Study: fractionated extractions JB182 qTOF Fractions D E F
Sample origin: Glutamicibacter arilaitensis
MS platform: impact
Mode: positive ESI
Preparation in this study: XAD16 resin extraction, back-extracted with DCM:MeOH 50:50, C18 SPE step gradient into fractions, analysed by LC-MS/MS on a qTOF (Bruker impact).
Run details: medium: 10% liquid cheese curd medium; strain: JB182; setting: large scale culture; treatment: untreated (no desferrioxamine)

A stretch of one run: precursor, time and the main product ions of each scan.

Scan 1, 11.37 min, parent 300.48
|Peak m/z|abundance|
|---:|---:|
|203.94|15|
|215.02|6|
|240.18|100|
|241.25|22|
|244.93|7|
|246.22|10|
|252.07|9|
|253.05|10|
|255.06|8|
|256.02|10|
|262.06|11|
|266.16|11|
|268.29|18|
|275.02|6|
|280.14|37|
|281.32|24|
|283.13|13|
|283.45|8|
|284.05|12|
|284.82|6|
|286.22|7|
|288.72|8|

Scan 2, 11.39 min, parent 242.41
|Peak m/z|abundance|
|---:|---:|
|200.91|41|
|202.03|6|
|205.07|58|
|206.93|37|
|209.82|15|
|212.19|35|
|213.34|5|
|214.02|20|
|218.90|4|
|222.93|100|
|224.15|7|
|224.99|47|
|227.89|35|
|230.85|9|
|239.06|20|

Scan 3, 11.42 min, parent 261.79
|Peak m/z|abundance|
|---:|---:|
|201.95|18|
|204.14|5|
|206.02|10|
|213.72|10|
|214.92|10|
|220.25|24|
|225.04|6|
|230.02|49|
|231.96|28|
|233.14|6|
|242.12|55|
|242.94|100|
|243.98|37|
|245.10|45|
|245.65|15|
|257.94|8|
|259.65|22|

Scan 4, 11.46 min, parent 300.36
|Peak m/z|abundance|
|---:|---:|
|208.85|4|
|237.08|6|
|239.19|12|
|240.15|100|
|254.12|14|
|280.23|30|
|281.30|27|
|282.33|18|
|283.24|7|
|286.93|24|
|298.06|15|

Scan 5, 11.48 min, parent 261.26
|Peak m/z|abundance|
|---:|---:|
|201.05|13|
|202.12|14|
|202.76|75|
|204.97|27|
|213.11|7|
|215.13|21|
|217.16|21|
|218.02|6|
|222.98|33|
|226.32|16|
|229.85|20|
|230.92|6|
|232.25|26|
|234.84|10|
|241.01|100|
|242.04|47|
|243.11|44|
|244.03|14|
|244.54|19|
|245.14|9|
|245.82|7|
|248.94|11|

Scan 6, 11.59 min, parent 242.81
|Peak m/z|abundance|
|---:|---:|
|200.12|22|
|205.49|42|
|205.71|10|
|207.02|14|
|212.02|12|
|213.20|5|
|215.03|40|
|219.02|17|
|219.72|12|
|221.06|23|
|223.13|100|
|224.00|4|
|225.12|69|
|226.15|90|
|227.17|72|
|243.06|73|

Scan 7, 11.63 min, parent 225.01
|Peak m/z|abundance|
|---:|---:|
|205.21|100|
|206.10|18|
|207.11|37|
|208.20|58|
|209.01|10|
|210.92|11|
|215.00|11|
|219.02|23|
|223.02|22|

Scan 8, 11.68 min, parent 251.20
|Peak m/z|abundance|
|---:|---:|
|202.99|5|
|206.96|7|
|213.00|26|
|214.12|8|
|215.12|34|
|216.21|13|
|217.07|4|
|219.02|15|
|225.06|16|
|230.19|5|
|231.17|100|
|231.86|19|
|233.11|79|
|233.42|7|
|234.32|9|
|241.22|7|
|249.09|6|

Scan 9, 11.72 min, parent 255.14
|Peak m/z|abundance|
|---:|---:|
|201.16|7|
|207.09|14|
|209.01|17|
|210.03|10|
|210.96|6|
|211.88|7|
|217.11|19|
|219.11|9|
|224.96|16|
|235.07|100|
|236.09|5|
|236.98|50|
|238.17|9|
|240.97|5|
|242.69|5|
|244.18|18|

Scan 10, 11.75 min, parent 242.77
|Peak m/z|abundance|
|---:|---:|
|205.23|18|
|206.22|13|
|215.23|26|
|223.07|100|
|225.14|19|
|225.46|7|
|226.09|6|
|227.11|61|
|227.95|24|
|228.96|14|
|231.02|18|
|233.02|14|
|240.72|10|

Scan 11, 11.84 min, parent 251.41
|Peak m/z|abundance|
|---:|---:|
|203.12|12|
|205.39|12|
|214.01|4|
|215.16|44|
|216.13|17|
|217.22|5|
|219.05|13|
|221.00|11|
|223.79|13|
|231.07|100|
|232.21|18|
|233.11|77|
|234.12|8|
|234.99|7|
|236.92|5|
|249.02|10|
|251.57|10|

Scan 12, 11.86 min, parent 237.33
|Peak m/z|abundance|
|---:|---:|
|201.10|18|
|207.14|7|
|208.06|4|
|209.06|100|
|209.41|7|
|210.34|7|
|217.09|33|
|217.94|30|
|219.04|52|
|220.04|7|
|225.86|5|

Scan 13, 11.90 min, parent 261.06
|Peak m/z|abundance|
|---:|---:|
|201.32|18|
|209.04|4|
|217.04|22|
|229.12|5|
|231.02|11|
|236.02|10|
|241.10|100|
|242.14|5|
|243.16|30|
|245.13|35|
|247.02|15|
|259.15|6|

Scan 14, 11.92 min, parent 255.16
|Peak m/z|abundance|
|---:|---:|
|205.52|6|
|208.08|16|
|208.95|29|
|210.09|8|
|212.22|11|
|213.01|8|
|217.11|35|
|219.11|9|
|220.05|17|
|221.13|63|
|222.24|9|
|227.92|14|
|229.04|9|
|232.92|6|
|235.07|100|
|236.12|14|
|237.10|70|
|238.12|19|
|241.15|8|
|242.84|7|

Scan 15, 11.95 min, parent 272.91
|Peak m/z|abundance|
|---:|---:|
|214.63|10|
|216.06|45|
|216.92|7|
|219.95|6|
|226.00|67|
|227.75|4|
|228.82|74|
|245.52|9|
|249.04|17|
|251.84|7|
|253.01|97|
|254.15|100|
|254.99|49|
|255.74|50|
|257.12|13|
|259.70|4|
|261.09|18|
|268.85|10|
|270.00|10|
|270.58|5|
|271.24|12|
|272.64|4|

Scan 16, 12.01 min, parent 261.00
|Peak m/z|abundance|
|---:|---:|
|200.93|20|
|202.02|13|
|203.96|6|
|215.02|75|
|218.17|18|
|223.04|16|
|224.64|7|
|230.62|24|
|239.14|29|
|239.97|16|
|241.22|100|
|242.10|20|
|243.06|58|
|245.15|73|
|250.64|4|

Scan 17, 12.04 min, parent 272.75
|Peak m/z|abundance|
|---:|---:|
|210.14|11|
|212.32|9|
|213.13|29|
|213.96|4|
|215.15|31|
|216.22|46|
|225.99|20|
|226.96|34|
|229.98|32|
|235.24|12|
|237.21|41|
|238.27|43|
|240.06|32|
|248.40|7|
|248.95|11|
|253.05|69|
|254.08|90|
|255.10|100|
|255.44|8|
|256.05|27|
|258.69|52|
|260.76|26|
|269.86|25|
|273.12|15|

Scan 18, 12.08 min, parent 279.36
|Peak m/z|abundance|
|---:|---:|
|200.99|40|
|205.04|7|
|217.04|4|
|218.98|100|
|220.15|13|
|221.01|17|
|231.09|6|
|232.89|6|
|235.04|6|
|241.04|6|
|243.07|5|
|249.26|6|
|250.96|4|
|257.13|7|
|259.20|15|
|260.05|13|
|261.05|24|
|261.93|5|
|267.63|6|

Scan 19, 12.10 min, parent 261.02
|Peak m/z|abundance|
|---:|---:|
|200.06|17|
|203.12|24|
|212.95|11|
|214.89|8|
|217.26|8|
|220.15|13|
|223.86|8|
|225.12|5|
|227.06|11|
|229.17|7|
|230.01|39|
|238.22|9|
|241.16|41|
|242.97|100|
|257.44|6|

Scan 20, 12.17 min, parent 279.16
|Peak m/z|abundance|
|---:|---:|
|200.98|24|
|201.98|17|
|202.84|6|
|214.02|4|
|219.05|100|
|219.86|4|
|220.95|8|
|222.05|6|
|231.25|7|
|232.94|12|
|235.03|6|
|237.03|7|
|241.13|6|
|244.69|5|
|246.93|6|
|259.18|30|
|260.19|15|
|261.19|17|
|264.96|8|
|277.12|6|

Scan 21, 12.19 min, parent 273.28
|Peak m/z|abundance|
|---:|---:|
|203.90|6|
|211.28|21|
|215.12|18|
|216.02|27|
|219.22|28|
|225.08|33|
|226.32|15|
|227.15|48|
|229.15|5|
|231.07|21|
|234.96|38|
|237.02|21|
|238.00|14|
|238.80|5|
|240.00|39|
|240.95|6|
|243.15|24|
|245.44|7|
|248.92|18|
|250.92|13|
|253.19|70|
|254.12|90|
|255.15|60|
|255.57|44|
|256.11|57|
|259.23|11|
|259.88|100|
|260.45|26|
|261.09|15|
|265.63|7|
|273.20|21|

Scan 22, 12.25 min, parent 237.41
|Peak m/z|abundance|
|---:|---:|
|200.09|5|
|201.13|12|
|204.76|4|
|209.06|100|
|210.10|9|
|216.12|5|
|217.10|13|
|218.21|11|
|219.21|16|
|220.05|8|

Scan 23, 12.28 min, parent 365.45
|Peak m/z|abundance|
|---:|---:|
|214.05|19|
|215.03|13|
|216.22|9|
|239.03|100|
|251.05|37|
|259.05|7|
|277.27|12|
|301.06|10|
|321.24|8|
|325.25|6|
|347.19|9|
|354.14|17|
|355.42|9|

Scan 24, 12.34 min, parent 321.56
|Peak m/z|abundance|
|---:|---:|
|207.12|31|
|215.13|39|
|215.36|7|
|226.95|6|
|245.04|9|
|257.40|5|
|258.75|29|
|262.14|7|
|277.19|25|
|280.25|14|
|285.25|36|
|301.02|10|
|302.14|26|
|303.13|100|
|303.87|20|
|304.45|22|
|305.41|48|
|310.78|14|
|321.20|6|

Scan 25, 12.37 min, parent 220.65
|Peak m/z|abundance|
|---:|---:|
|200.98|34|
|203.13|100|
|203.96|5|
|207.91|10|
|208.92|11|

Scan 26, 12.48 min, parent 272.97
|Peak m/z|abundance|
|---:|---:|
|207.17|5|
|216.04|29|
|216.54|21|
|226.14|5|
|228.42|20|
|228.99|27|
|235.10|4|
|238.95|5|
|240.17|11|
|244.16|17|
|245.00|4|
|253.02|100|
|254.19|54|
|255.06|77|
|256.12|12|
|257.20|5|
|258.12|7|
|260.02|9|
|262.37|23|
|265.86|13|
|268.64|36|
|272.92|18|
|273.20|5|

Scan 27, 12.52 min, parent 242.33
|Peak m/z|abundance|
|---:|---:|
|201.23|20|
|205.08|17|
|206.92|4|
|208.92|4|
|212.02|4|
|213.08|17|
|223.11|100|
|225.16|33|
|226.12|18|
|227.23|5|
|227.87|4|
|228.42|6|
|229.04|11|
|242.51|6|

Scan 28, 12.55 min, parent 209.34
|Peak m/z|abundance|
|---:|---:|
|209.40|100|

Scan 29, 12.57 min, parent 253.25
|Peak m/z|abundance|
|---:|---:|
|204.93|24|
|205.20|8|
|206.99|32|
|209.09|29|
|211.04|4|
|214.69|6|
|216.89|64|
|217.34|6|
|217.94|18|
|218.95|4|
|221.12|15|
|223.12|5|
|223.96|15|
|225.87|6|
|233.15|100|
|234.02|20|
|235.18|79|
|236.03|15|
|237.06|5|
|252.90|30|

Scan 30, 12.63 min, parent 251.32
|Peak m/z|abundance|
|---:|---:|
|203.03|20|
|205.13|33|
|210.16|6|
|213.10|45|
|215.06|79|
|217.17|10|
|218.92|6|
|220.43|7|
|221.12|5|
|223.14|9|
|225.08|7|
|230.15|6|
|231.17|100|
|232.17|24|
|233.06|69|
|235.15|4|
|240.92|5|
